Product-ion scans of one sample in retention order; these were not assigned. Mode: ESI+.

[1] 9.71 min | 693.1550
S, over 25%: [117.094, 175.136, 690.453, 87.047, 691.475, 133.088, 690.110, 115.078, 233.178, 108.090, 391.232, 389.250, 157.124, 563.367, 99.086, 419.259, 177.114, 463.292, 681.446, 479.284, 638.749, 691.104]

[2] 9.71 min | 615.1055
S, over 25%: [389.252, 117.095, 447.292, 563.378, 157.125, 175.136, 333.192, 391.229, 115.080, 233.176, 99.085, 108.089, 87.047, 505.336, 133.090, 137.110, 507.312, 449.276, 331.208, 371.243, 463.288, 613.396]

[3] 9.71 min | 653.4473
S, over 25%: [117.095, 389.251, 447.294, 629.757, 175.136, 629.423, 409.267, 505.334, 563.378, 99.085, 650.417, 630.088, 115.078, 133.091, 634.430, 454.289, 313.198, 634.095, 233.175, 448.299, 650.177, 621.429]

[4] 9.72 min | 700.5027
S, over 25%: [697.455, 698.127, 697.789, 698.459, 117.094, 644.099, 175.136, 698.793, 644.432, 447.293, 115.078]
M, 5 to 25%: [157.126, 697.951, 697.710, 644.766, 99.084, 133.089, 505.329, 233.175, 696.980, 678.453, 89.064]

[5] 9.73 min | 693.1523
S, over 25%: [117.095, 157.126, 175.137, 133.090, 115.079, 691.479, 87.048, 89.063, 233.174, 690.466, 447.291, 349.189, 463.291, 99.083, 389.251, 449.277, 637.414, 81.036, 446.285, 621.414, 690.111, 593.391]

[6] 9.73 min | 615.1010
S, over 25%: [447.292, 117.094, 175.137, 389.251, 505.336, 563.378, 157.124, 108.090, 87.048, 133.089, 506.338, 391.233, 333.188, 449.274, 115.078, 613.400, 233.178, 99.084, 331.212, 463.290, 371.241, 313.201]

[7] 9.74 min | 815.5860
S, over 25%: [813.228, 117.095, 812.891, 813.562, 563.377, 621.419, 175.135, 813.896, 389.253, 737.500, 233.179, 505.335, 764.195, 447.296, 186.127, 679.463, 795.546, 157.124, 764.525, 764.865, 157.108]
M, 5 to 25%: [108.090]

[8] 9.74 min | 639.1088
S, over 25%: [637.432, 117.094, 637.187, 505.336, 447.293, 432.272, 389.252]
M, 5 to 25%: [175.135, 380.245, 331.211, 614.747, 490.315, 619.416, 621.420, 615.090, 87.049, 615.417, 313.201, 403.249, 636.934, 438.286, 563.380]

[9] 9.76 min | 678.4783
S, over 25%: [675.692, 675.441, 675.937, 117.095, 676.194, 447.292, 133.089]
M, 5 to 25%: [157.126, 676.438, 175.135, 674.958, 108.090, 99.085, 87.048, 89.064, 449.274, 177.118, 637.413, 621.418, 675.765, 115.078, 233.175]

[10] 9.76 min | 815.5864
S, over 25%: [813.228, 813.559, 812.892, 117.095, 175.136, 447.296, 813.895, 756.842, 621.420, 764.530, 756.174, 756.506, 505.334, 563.378, 389.252, 157.107, 157.124, 233.176, 764.198, 795.549, 186.128, 679.456]

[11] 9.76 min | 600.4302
S, over 25%: [117.095, 447.294, 175.136, 389.256, 563.380, 87.049, 505.333, 157.125, 99.085, 347.205, 405.249, 448.298, 115.079, 313.205, 463.280, 477.305, 108.089, 233.176, 503.323, 166.133]
M, 5 to 25%: [579.376, 596.919]

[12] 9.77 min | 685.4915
S, over 25%: [683.450, 117.094, 683.114, 682.781, 133.088, 447.288, 683.782, 175.136, 505.330, 177.116, 389.248, 682.433, 629.759, 621.417, 629.422, 679.456, 663.779, 313.202, 476.296, 115.078, 563.375, 349.184]

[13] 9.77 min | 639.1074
S, over 25%: [637.433, 637.183, 614.746, 117.095, 175.135, 447.296, 389.252, 636.943]
M, 5 to 25%: [615.088, 505.334, 563.374, 99.085, 115.080, 133.089, 108.088, 157.125, 615.418, 233.176, 409.267, 377.214, 345.211, 621.421]

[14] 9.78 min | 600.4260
S, over 25%: [117.095, 389.253, 175.135, 447.293, 505.334, 563.382, 108.090, 405.250, 87.048, 99.083, 347.207, 419.264, 463.284, 157.123, 331.212, 371.240, 453.295]
M, 5 to 25%: [115.079, 395.251, 186.129, 233.176, 521.331]

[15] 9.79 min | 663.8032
S, over 25%: [117.094, 175.134, 233.179, 157.126, 87.048, 108.090, 447.291, 137.111, 133.090, 389.253, 99.085, 405.245, 463.287, 89.064, 661.448, 537.326, 653.414, 333.191, 347.207, 660.674, 661.093, 215.150]

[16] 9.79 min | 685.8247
S, over 25%: [447.288, 117.094, 389.242, 682.782, 505.327, 683.116, 476.297, 663.785, 418.258, 683.451, 563.364, 663.447, 233.177, 133.089, 664.118, 349.186, 175.135, 621.414, 683.782, 380.249, 664.449, 177.116]

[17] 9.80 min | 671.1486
S, over 25%: [668.775, 668.437, 117.094, 668.102, 175.136, 669.106, 133.090, 389.251, 447.294, 233.176, 669.453, 157.126, 454.286, 505.334, 425.265, 667.760, 115.080, 177.116, 87.049]
M, 5 to 25%: [313.200, 99.085, 108.089]

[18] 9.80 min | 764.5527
S, over 25%: [707.806, 707.473, 117.094, 708.137, 175.136, 467.309, 447.289, 761.500, 525.354, 409.269, 438.290, 761.165, 621.414, 554.375, 233.179, 737.505, 496.332, 157.124, 679.462, 742.161, 380.247, 505.331]

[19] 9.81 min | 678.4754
S, over 25%: [117.094, 447.293, 175.135, 505.335, 563.375, 675.440, 389.252, 621.414, 675.689, 313.201, 454.286, 674.956, 675.940, 99.085, 87.048, 676.189, 133.089, 349.183, 396.243, 581.351, 157.127, 115.079]

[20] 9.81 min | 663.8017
S, over 25%: [175.136, 117.094, 447.291, 157.126, 389.250, 233.179, 108.090, 421.244, 87.048, 563.374, 661.439, 505.334, 115.078, 621.419, 133.090, 99.084, 89.064, 177.115, 363.200, 537.324, 446.287, 313.201]

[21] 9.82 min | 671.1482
S, over 25%: [117.095, 668.437, 447.294, 175.136, 668.774, 668.102, 389.254, 396.242, 133.089, 454.285, 505.336, 425.261, 669.111, 363.199, 669.446, 233.177, 483.309, 483.809, 563.375, 367.224, 409.268, 157.125]

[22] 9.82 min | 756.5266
S, over 25%: [467.308, 438.288, 409.269, 496.330, 117.094, 175.135, 525.349, 389.250, 447.293, 380.246, 467.811, 438.791, 233.177, 157.126, 554.372, 351.225, 755.008, 612.420, 505.333, 496.829, 679.453, 371.241]

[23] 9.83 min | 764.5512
S, over 25%: [741.828, 741.493, 707.469, 117.094, 175.135, 467.312, 438.290, 742.164, 707.802, 496.332, 447.293, 157.125, 99.084, 737.499, 409.270, 389.252, 380.248, 525.354, 679.459, 554.369, 761.496, 563.377]

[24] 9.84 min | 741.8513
S, over 25%: [117.094, 175.136, 87.048, 115.078, 687.787, 233.176, 133.089, 157.126, 687.458, 692.797, 739.482, 99.084, 177.115]
M, 5 to 25%: [621.419, 89.063, 739.812, 477.304, 687.139, 739.142, 738.803, 505.328, 693.135]

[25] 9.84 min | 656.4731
S, over 25%: [653.425, 653.679, 117.094, 653.928, 653.760, 654.180, 447.295, 654.428, 175.135, 432.271, 654.095, 461.291, 389.253, 233.176, 377.214]
M, 5 to 25%: [99.084, 403.252, 490.312, 133.090, 157.124, 505.334, 435.260]

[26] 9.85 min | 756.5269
S, over 25%: [117.094, 467.312, 409.268, 438.288, 496.330, 175.135, 389.253, 525.353, 467.812, 554.371, 380.248, 447.292, 409.771, 233.176, 157.126, 525.851, 351.225, 496.835, 438.791, 583.394, 505.334, 754.757]

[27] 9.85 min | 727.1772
S, over 25%: [117.094, 724.463, 157.125, 175.135, 133.089, 723.475, 724.127, 725.458, 678.455, 672.772, 99.084, 724.804, 89.063, 108.089, 725.138, 233.178, 115.078, 447.295, 439.282, 87.047, 673.109, 623.395]

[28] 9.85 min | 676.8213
S, over 25%: [673.444, 673.779, 673.110, 674.206, 674.453, 673.955, 674.704, 674.116]
M, 5 to 25%: [117.094, 674.955, 447.291, 673.711, 505.334, 175.135, 389.250, 563.378, 157.124, 672.776, 331.209, 675.208, 115.080, 157.107]

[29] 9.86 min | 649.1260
S, over 25%: [117.094, 447.296, 389.253, 175.136, 505.338, 99.085, 563.376, 157.125, 115.079, 108.089, 435.257, 233.176, 87.048, 647.453, 133.089, 377.219, 621.415, 371.244, 551.344, 313.203, 449.274, 410.258]

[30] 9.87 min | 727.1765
S, over 25%: [117.094, 157.126, 673.109, 175.136, 133.090, 672.774, 725.456, 87.048, 678.456, 723.475, 419.264, 712.464, 115.078, 391.231, 724.469, 724.806, 463.290, 447.286, 711.451, 673.784, 681.450, 417.271]

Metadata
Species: Mus musculus
Instrument: impact
Study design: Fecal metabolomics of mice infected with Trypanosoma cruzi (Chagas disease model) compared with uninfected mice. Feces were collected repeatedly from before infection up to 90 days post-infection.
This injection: method: LC-MS C18 positive ESI, maXis Impact; treatment: Trypanosoma cruzi infection (CL+Luc); time: day 7 post-infection; health: Chagas disease (infected); infection phase: post; latitude and longitude as deposited: 32.84 N, 117.26 W; extract: 50% methanol; material: feces
Repository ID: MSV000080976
